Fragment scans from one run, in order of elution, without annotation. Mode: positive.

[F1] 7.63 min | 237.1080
(66.9341 24),
(93.0715 24),
(129.0621 19),
(143.0775 59),
(157.1022 28),
(167.0838 66),
(169.1073 18),
(181.1055 100),
(182.1158 18),
(184.1229 21),
(193.0965 21),
(195.1122 83),
(195.1277 38),
(197.1321 48),
(198.1227 17),
(209.1333 59),
(221.1474 47),
(223.1476 18)

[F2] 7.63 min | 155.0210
(115.0485 50),
(129.0613 37),
(129.0682 100),
(142.0750 74),
(143.0797 19),
(151.1653 24),
(153.0645 59)

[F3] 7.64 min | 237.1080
(142.0756 12),
(143.0841 15),
(144.0909 7),
(155.0814 16),
(157.0997 20),
(159.1127 18),
(166.0797 7),
(168.0901 11),
(171.1131 10),
(181.0988 100),
(182.1029 10),
(183.1111 31),
(193.1132 8),
(195.1110 24),
(196.1297 8),
(207.1172 9),
(209.1313 52),
(222.1292 8)

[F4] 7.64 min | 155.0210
(109.0985 11),
(114.0320 24),
(115.0533 22),
(117.0677 49),
(127.0520 14),
(128.0603 12),
(129.0701 35),
(141.0719 14),
(142.0784 100),
(143.0880 17),
(153.0699 54)

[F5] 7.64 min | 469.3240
(225.1307 1),
(227.1431 2),
(233.1389 1),
(263.1424 1),
(271.1572 1),
(279.1389 1),
(281.1511 1),
(311.1658 1),
(367.2584 1),
(379.2635 1),
(379.8194 1),
(405.2745 6),
(406.2872 2),
(419.2960 1),
(437.3016 10),
(438.3014 1),
(438.3196 1),
(469.3308 100)

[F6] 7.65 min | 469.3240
(235.1481 1),
(239.1416 2),
(263.1402 1),
(279.1446 1),
(280.1459 1),
(281.1513 1),
(317.1891 1),
(327.2284 1),
(343.1895 1),
(367.2554 1),
(377.2781 1),
(379.2648 1),
(405.2811 4),
(406.2819 1),
(409.3165 1),
(437.3015 11),
(438.3029 3),
(469.3299 100)

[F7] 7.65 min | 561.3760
(67.0575 38),
(141.0623 45),
(167.0346 40),
(169.0453 43),
(171.0536 47),
(207.1092 51),
(235.1454 70),
(251.1810 44),
(268.1367 37),
(283.1848 42),
(393.3077 45),
(435.2097 39),
(439.2322 48),
(446.3341 37),
(477.2926 37),
(543.3452 100),
(544.3818 50),
(561.3815 73)

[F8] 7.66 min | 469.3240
(228.1569 1),
(263.1419 1),
(279.1389 1),
(295.1654 1),
(301.2234 1),
(313.1772 1),
(327.2350 1),
(343.1912 2),
(367.2682 1),
(377.2834 1),
(379.2632 1),
(405.2752 5),
(406.2802 2),
(409.3112 1),
(420.3042 1),
(437.3071 12),
(438.3088 3),
(469.3309 100)

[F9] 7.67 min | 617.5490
(81.0731 27),
(119.0816 46),
(133.1033 100),
(133.8607 33),
(152.0461 47),
(185.7734 23),
(193.7889 24),
(265.0188 23),
(340.0653 34),
(375.4285 34),
(382.2040 82),
(422.3762 25),
(518.3513 23),
(556.3417 23),
(571.0488 28),
(578.3409 28),
(587.4604 27),
(599.4390 25)

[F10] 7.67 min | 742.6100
(83.0865 3),
(93.0639 6),
(189.1631 3),
(226.1654 3),
(349.2193 3),
(399.3882 3),
(524.1084 2),
(586.3347 2),
(599.4909 16),
(601.5159 100),
(602.5211 51),
(603.5003 3),
(603.5253 12),
(603.7390 5),
(604.5218 2),
(604.5492 4),
(661.3447 4),
(727.6533 2)

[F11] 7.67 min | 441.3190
(149.0896 11),
(161.0932 13),
(187.0728 19),
(189.0903 18),
(191.1020 19),
(216.1528 13),
(221.1238 17),
(221.2282 11),
(223.1107 10),
(223.1518 27),
(285.1757 27),
(286.1868 11),
(367.3018 38),
(368.3094 20),
(409.3067 100),
(410.3154 22),
(410.4091 15),
(411.3151 16)

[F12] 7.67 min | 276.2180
(52.9529 28),
(95.0828 34),
(97.0667 32),
(108.0762 38),
(149.1336 47),
(161.1279 28),
(175.1545 57),
(193.1553 32),
(201.0408 40),
(201.1664 34),
(203.1834 38),
(217.2020 28),
(232.1203 55),
(238.1618 40),
(247.1505 62),
(248.0894 38),
(259.1634 100)

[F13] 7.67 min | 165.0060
(127.0525 97),
(151.0519 36),
(153.0636 100),
(154.0714 36)

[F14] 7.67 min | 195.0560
(116.0520 23),
(155.0805 100),
(156.0881 13),
(165.0723 36),
(167.0292 30),
(167.0635 13),
(167.0808 52),
(167.0926 20),
(179.0777 12),
(180.0926 13),
(181.0965 41),
(182.1073 68)

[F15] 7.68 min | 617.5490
(97.1037 48),
(109.0954 77),
(133.1018 44),
(163.1492 70),
(183.1416 46),
(191.1678 64),
(253.2433 57),
(281.2539 84),
(292.2307 70),
(310.2253 46),
(338.2335 70),
(348.2673 64),
(392.3266 44),
(400.3486 100),
(479.2057 51),
(489.3256 59),
(525.4669 70),
(527.4861 79)

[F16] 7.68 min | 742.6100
(221.0737 5),
(265.2489 5),
(300.2888 5),
(308.2883 11),
(319.2662 8),
(339.2854 6),
(370.2441 6),
(435.3474 4),
(446.1859 8),
(507.4022 5),
(517.3109 7),
(551.3224 6),
(601.5096 100),
(601.5348 74),
(602.5064 13),
(602.5267 39),
(603.5273 20),
(604.5448 4)

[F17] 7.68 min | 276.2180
(95.0827 35),
(105.0383 59),
(119.0870 27),
(161.1316 23),
(201.0441 100),
(202.0511 21),
(211.1383 60),
(211.1475 17),
(219.2110 21),
(220.2164 29),
(223.1395 14),
(223.1481 35),
(231.1816 29)

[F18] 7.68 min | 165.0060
(126.9584 49),
(127.0545 79),
(152.0553 70),
(152.0697 73),
(153.0665 68),
(153.0763 100),
(154.0711 48),
(154.0816 64)

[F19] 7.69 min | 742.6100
(184.0732 3),
(191.1788 2),
(255.2117 3),
(369.1664 2),
(375.2926 3),
(409.4264 3),
(465.2448 3),
(561.2515 2),
(591.3087 2),
(599.4893 2),
(601.5195 100),
(602.5199 65),
(603.4944 7),
(603.5323 25),
(604.5336 4),
(618.3958 3),
(683.3446 3),
(683.3785 3)

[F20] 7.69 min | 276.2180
(77.0374 48),
(159.1117 22),
(163.1114 45),
(180.1065 47),
(183.1159 79),
(201.0468 100),
(205.0995 45),
(233.1353 24),
(234.2327 52),
(251.1407 29),
(259.2385 24),
(260.1596 55),
(263.1851 38)

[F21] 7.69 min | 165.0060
(123.0914 32),
(127.0510 31),
(152.0625 100),
(153.0656 38)

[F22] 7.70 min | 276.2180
(93.0682 49),
(108.0826 16),
(109.0989 13),
(135.1169 40),
(137.0290 17),
(158.1055 11),
(171.1185 15),
(177.1242 15),
(189.1347 11),
(201.0451 100),
(218.0950 11),
(221.1313 11),
(238.1201 15),
(262.1329 31)

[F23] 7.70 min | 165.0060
(124.9977 53),
(127.0519 47),
(145.0610 100),
(154.0735 79)

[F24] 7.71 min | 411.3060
(145.0989 4),
(173.0962 57),
(174.0996 6),
(175.1115 22),
(187.1116 4),
(189.0888 4),
(191.1065 69),
(192.1097 9),
(201.1273 5),
(213.1270 12),
(214.1322 4),
(215.1426 16),
(231.1382 7),
(267.1740 7),
(269.1917 4),
(323.2382 9),
(393.3161 100),
(394.3204 32)

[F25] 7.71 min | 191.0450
(91.0564 8),
(119.0875 5),
(130.0814 5),
(135.0835 7),
(145.0956 10),
(145.1078 13),
(147.0781 8),
(151.0490 9),
(151.0694 9),
(153.0737 5),
(155.0827 5),
(158.0698 4),
(158.0792 8),
(159.0804 9),
(165.0643 8),
(167.0819 7),
(173.0962 100),
(174.1017 15)

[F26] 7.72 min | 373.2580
(155.0872 24),
(157.0993 34),
(183.1158 41),
(199.1457 17),
(209.1324 30),
(221.1332 28),
(223.1452 21),
(225.1620 39),
(236.1506 25),
(239.1769 29),
(250.1691 24),
(251.1812 100),
(252.1834 27),
(253.1957 26),
(269.2271 16),
(293.2099 23),
(293.2280 31),
(307.2429 32)

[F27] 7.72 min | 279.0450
(67.0554 14),
(123.1087 9),
(145.1054 14),
(147.1149 12),
(163.1420 6),
(195.1189 12),
(196.0818 16),
(201.0465 100),
(202.0468 9),
(207.1105 21),
(207.1192 7),
(233.0986 7),
(234.1473 6),
(239.1442 18)

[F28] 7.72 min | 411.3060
(145.1003 4),
(173.0952 47),
(174.1002 6),
(175.1112 23),
(176.1140 3),
(187.1099 4),
(191.1061 73),
(192.1100 8),
(201.1284 6),
(213.1275 12),
(215.1426 18),
(231.1359 6),
(267.1744 8),
(269.1898 4),
(323.2362 6),
(393.3157 100),
(394.3187 32),
(395.3202 4)

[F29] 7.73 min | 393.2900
(125.1293 8),
(173.0939 27),
(175.1121 100),
(185.1323 12),
(187.1138 12),
(189.1284 12),
(195.1137 10),
(200.1546 14),
(213.1255 35),
(214.1327 9),
(215.1454 30),
(219.2152 17),
(229.1625 9),
(267.1739 25),
(268.1779 11),
(309.2137 14),
(364.3024 9),
(364.3343 13)

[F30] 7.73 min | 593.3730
(125.1325 10),
(266.1679 9),
(306.1833 8),
(347.1730 8),
(409.3029 13),
(413.2768 46),
(413.2947 20),
(414.2809 21),
(414.2963 14),
(465.2052 11),
(473.3017 100),
(473.3251 18),
(474.3054 29),
(495.2696 26),
(496.2521 17),
(515.3569 8),
(533.3206 15),
(551.3157 9)

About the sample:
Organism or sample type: Lecanicillium psalliotae
Instrument: Xevo TQ MS
Run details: strain: H35; medium: brown rice
Project: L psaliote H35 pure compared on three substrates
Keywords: Hyperparasite fungi
Accession: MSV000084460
